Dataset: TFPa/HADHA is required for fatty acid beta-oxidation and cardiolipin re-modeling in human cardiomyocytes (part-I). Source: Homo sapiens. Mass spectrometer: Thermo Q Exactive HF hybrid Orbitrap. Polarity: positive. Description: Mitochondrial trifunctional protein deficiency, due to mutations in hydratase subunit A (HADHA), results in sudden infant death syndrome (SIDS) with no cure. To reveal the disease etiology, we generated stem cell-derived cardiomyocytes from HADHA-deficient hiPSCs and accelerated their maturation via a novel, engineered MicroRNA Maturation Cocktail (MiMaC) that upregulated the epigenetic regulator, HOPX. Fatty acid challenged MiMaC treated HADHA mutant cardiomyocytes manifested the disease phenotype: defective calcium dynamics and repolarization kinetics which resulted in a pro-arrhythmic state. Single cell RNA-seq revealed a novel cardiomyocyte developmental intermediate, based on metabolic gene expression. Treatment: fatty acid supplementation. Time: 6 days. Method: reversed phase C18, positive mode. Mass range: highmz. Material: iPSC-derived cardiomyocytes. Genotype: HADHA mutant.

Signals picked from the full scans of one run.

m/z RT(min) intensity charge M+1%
1983.8891 6.26 4.6e4 - -
1570.1101 6.26 3.1e5 1 97
1385.8657 6.26 2.0e5 1 76
1582.1618 6.26 1.7e5 - -
1563.1040 6.26 1.7e5 - -
1951.9073 6.26 9.8e4 1 104
1563.6337 6.26 9.4e4 - -
1971.9099 6.26 8.5e4 1 92
1558.6104 6.26 7.5e4 1 116
1963.9077 6.26 6.8e4 - -
1611.2833 6.26 6.2e4 1 137
1976.4039 6.26 5.8e4 - -
1633.2604 6.26 5.4e4 1 83
1989.9171 6.26 4.7e4 1 70
1591.6265 6.26 3.9e4 1 91
1642.2156 6.26 3.8e4 1 109
1995.9035 6.26 3.5e4 - -
1629.2347 6.26 3.5e4 - -
1592.0890 6.27 2.1e5 1 88
1578.1175 6.27 1.7e5 1 111
1600.0916 6.27 1.1e5 1 76
1596.1282 6.27 1.0e5 - -
1971.4094 6.27 7.3e4 1 86
1965.9024 6.27 6.4e4 1 122
1979.4307 6.27 6.2e4 - -
1613.1598 6.27 6.0e4 - -
1981.4228 6.27 5.3e4 - -
1974.8961 6.27 4.6e4 1 119
1987.4201 6.27 4.2e4 - -
1207.0543 6.27 3.7e4 - -
1996.3944 6.27 3.6e4 - -
1625.1868 6.27 3.6e4 - -
1983.4293 6.27 3.4e4 1 143
1586.6509 6.27 3.4e4 - -
1988.3861 6.27 3.4e4 1 67
1207.9938 6.27 3.4e4 1 99
1618.1048 6.28 6.6e4 1 96
1634.1152 6.28 3.4e4 1 92
1608.0961 6.28 3.3e4 - -
1597.1369 6.29 1.0e5 - -
1291.8642 6.29 1.0e5 1 72
1387.1044 6.29 3.9e4 1 90
1592.6330 6.29 3.4e4 - -
1413.1261 6.31 5.1e4 1 90
1260.0337 6.32 4.2e4 - -
1309.8120 6.32 3.1e5 1 78
1261.0380 6.32 4.1e4 - -
1247.8379 6.33 9.6e4 1 72
1367.7697 6.33 4.3e4 - -
1303.7949 6.33 4.6e4 1 79
1389.1272 6.34 8.6e4 1 96
1521.2357 6.34 4.0e4 - -
1623.1402 6.34 3.3e4 - -
1630.1177 6.35 3.7e4 1 74
1574.1688 6.35 1.8e5 - -
1577.1712 6.35 9.0e4 - -
1621.1269 6.35 5.8e4 1 79
1497.2424 6.35 5.3e4 1 45
1520.2280 6.35 4.8e4 - -
1963.9391 6.35 4.3e4 - -
1613.2461 6.35 3.5e4 - -
1644.1169 6.35 3.3e4 1 82
1576.6460 6.35 4.7e4 - -
1575.1697 6.36 1.2e5 1 106
1547.1563 6.36 7.5e4 - -
1620.1224 6.36 7.3e4 - -
1566.6544 6.36 4.6e4 - -
1601.6516 6.36 3.6e4 - -
1664.1996 6.36 1.1e5 1 100
1599.1588 6.36 9.3e4 - -
1978.9168 6.36 6.5e4 1 96
1496.2395 6.36 4.8e4 - -
1615.0974 6.36 4.1e4 1 88
1995.9243 6.36 4.0e4 2 166
1545.6469 6.36 3.6e4 1 84
1514.1557 6.36 3.4e4 1 112
1584.6463 6.36 3.4e4 1 105
1582.1546 6.37 3.3e5 1 96
1528.2092 6.37 3.1e5 1 83
1526.1617 6.37 3.1e5 1 82
1642.2159 6.37 3.0e5 1 104
1550.1849 6.37 2.7e5 1 88
1502.1930 6.37 2.4e5 1 97
1524.1734 6.37 2.1e5 1 92
1548.1439 6.37 2.0e5 1 87
1604.1335 6.37 1.8e5 1 99
1564.1620 6.37 1.2e5 1 88
1626.1160 6.37 1.1e5 1 85
1580.6376 6.37 8.5e4 2 163
1500.1390 6.37 8.5e4 1 89
1588.2609 6.37 8.1e4 1 113
1997.4139 6.37 7.6e4 1 82
1568.1307 6.37 7.3e4 2 94
1597.6601 6.37 6.7e4 2 175
1562.6276 6.37 6.7e4 1 92
1950.9220 6.37 6.5e4 1 103
1522.1229 6.37 6.0e4 1 84
1997.9199 6.37 4.3e4 2 144
1587.6405 6.37 4.3e4 1 129
1643.1032 6.37 3.9e4 - -
1921.9278 6.37 3.8e4 - -
1616.2007 6.37 3.5e5 1 95
1594.2110 6.37 3.5e5 1 109
1620.2315 6.37 3.3e5 1 101
1580.1255 6.37 2.5e5 1 56
1638.1827 6.37 1.2e5 1 113
1979.4144 6.37 6.6e4 1 96
1951.4181 6.37 6.1e4 1 104
1941.9235 6.37 6.1e4 1 137
1680.2899 6.37 5.9e4 1 115
1551.6371 6.37 5.6e4 1 116
1570.6502 6.37 5.5e4 1 62
1591.6322 6.37 5.3e4 1 91
1973.4223 6.37 5.1e4 2 138
1599.6607 6.37 4.2e4 1 97
1935.4311 6.37 4.0e4 1 75
1610.6545 6.37 3.5e4 - -
1624.1717 6.37 3.4e4 - -
1539.6355 6.37 3.3e4 1 121
1916.3934 6.37 3.3e4 - -
1602.1043 6.38 1.4e5 - -
1546.1490 6.38 1.0e5 - -
1557.6451 6.38 7.2e4 1 56
1932.4231 6.38 5.7e4 1 82
1574.6230 6.38 5.6e4 - -
1932.9234 6.38 5.5e4 1 120
1943.4211 6.38 5.5e4 2 140
1985.9297 6.38 5.5e4 1 104
1939.4151 6.38 5.1e4 1 107
1910.3244 6.38 4.8e4 - -
1938.9157 6.38 4.7e4 1 115
1994.9133 6.38 4.7e4 - -
1914.3745 6.38 4.5e4 - -
1582.6472 6.38 4.3e4 - -
1937.3676 6.38 4.0e4 - -
1532.6387 6.38 3.5e4 - -
1927.4215 6.38 3.5e4 1 93
1601.6170 6.38 3.3e4 1 133
1543.6343 6.38 8.2e4 2 161
1598.6499 6.39 4.2e4 - -
1996.9302 6.39 4.1e4 - -
1561.6216 6.39 3.3e4 - -
1578.1153 6.39 4.0e5 1 100
1600.0933 6.39 2.5e5 1 98
1554.1065 6.39 1.8e5 1 77
1556.6416 6.39 1.1e5 - -
1554.6254 6.39 1.0e5 2 134
1319.1346 6.39 9.5e4 1 87
1578.6272 6.39 8.5e4 1 68
1942.4198 6.39 7.5e4 - -
1888.3596 6.39 7.5e4 1 115
1595.1053 6.39 6.8e4 - -
1931.4204 6.39 6.6e4 - -
1566.6257 6.39 6.5e4 1 153
1929.9233 6.39 6.4e4 1 107
1940.9194 6.39 5.9e4 - -
1972.4255 6.39 5.7e4 - -
1911.3367 6.39 5.5e4 1 65
1345.1498 6.39 5.4e4 1 92
1920.9190 6.39 5.3e4 - -
1950.4198 6.39 4.5e4 - -
1915.3822 6.39 4.5e4 - -
1541.6218 6.39 4.5e4 1 65
1922.9350 6.39 4.1e4 1 81
1936.9274 6.39 3.9e4 1 104
1611.1696 6.39 3.7e4 - -
1595.6468 6.39 3.6e4 - -
1933.2971 6.39 3.5e4 1 74
1923.4347 6.39 3.4e4 - -
1550.6238 6.39 3.4e4 - -
1603.1095 6.39 8.1e4 - -
1576.6167 6.39 5.9e4 - -
1590.0921 6.39 4.9e4 1 74
1229.0175 6.39 4.7e4 1 37
1993.9007 6.39 4.5e4 - -
1552.0929 6.40 2.6e5 1 103
1361.8645 6.40 2.5e5 1 71
1566.1163 6.40 9.9e4 1 94
1572.1471 6.40 7.6e4 - -
1228.0145 6.40 5.0e4 - -
1543.1166 6.40 4.9e4 - -
1339.8821 6.40 4.2e4 1 64
1617.0929 6.40 4.2e4 - -
1522.1518 6.40 3.8e4 - -
1663.0814 6.40 3.4e4 - -
1574.0750 6.41 2.2e5 1 94
1335.8510 6.41 1.2e5 - -
1658.0599 6.41 5.1e4 1 118
1588.0981 6.41 5.0e4 1 96
1341.1166 6.41 3.7e4 1 87
1634.0428 6.41 3.9e4 1 68
1650.0675 6.41 3.4e4 1 87
1336.8548 6.42 9.2e4 - -
1618.1062 6.42 6.0e4 - -
1573.1572 6.42 5.8e4 - -
1632.0361 6.42 4.7e4 1 86
1206.0729 6.42 3.9e4 1 92
1677.0701 6.42 3.7e4 - -
1574.1607 6.43 3.9e4 - -
1481.1115 6.44 6.1e4 - -
